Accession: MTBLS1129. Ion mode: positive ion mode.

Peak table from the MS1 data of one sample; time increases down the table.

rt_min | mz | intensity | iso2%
5.69 | 542.325 | 5.3e3 | -
5.70 | 325.197 | 5.5e3 | -
5.71 | 232.930 | 6.5e3 | -
5.71 | 282.277 | 1.6e4 | -
5.71 | 315.231 | 5.5e3 | -
5.72 | 241.175 | 4.0e3 | -
5.74 | 149.060 | 2.1e4 | -
5.74 | 236.999 | 4.5e3 | -
5.75 | 416.333 | 5.2e3 | -
5.75 | 416.339 | 5.2e3 | -
5.77 | 454.327 | 7.9e3 | -
5.77 | 410.269 | 4.2e3 | -
5.77 | 242.285 | 4.3e3 | -
5.79 | 126.993 | 4.8e3 | -
5.80 | 61.008 | 7.3e3 | -
5.80 | 258.650 | 5.8e3 | -
5.80 | 578.276 | 1.4e4 | -
5.80 | 258.278 | 1.3e4 | -
5.80 | 372.309 | 1.3e4 | -
5.80 | 496.329 | 1.1e4 | -
5.80 | 595.264 | 5.6e3 | -
5.80 | 236.999 | 4.5e3 | -
5.81 | 304.300 | 1.0e4 | -
5.83 | 482.324 | 1.6e4 | -
5.83 | 272.936 | 7.7e3 | -
5.83 | 260.641 | 4.1e3 | -
5.83 | 256.302 | 5.0e3 | -
5.84 | 277.236 | 1.6e4 | -
5.84 | 322.293 | 1.2e4 | -
5.84 | 315.192 | 5.0e3 | -
5.85 | 125.085 | 4.2e3 | -
5.85 | 321.264 | 2.3e4 | -
5.85 | 325.198 | 1.2e4 | 8
5.85 | 511.157 | 1.2e4 | -
5.85 | 366.321 | 5.7e3 | -
5.85 | 387.274 | 4.9e3 | -
5.86 | 527.129 | 6.8e3 | 16
5.86 | 126.990 | 4.7e3 | -
5.87 | 452.278 | 8.9e3 | -
5.87 | 415.351 | 1.0e4 | -
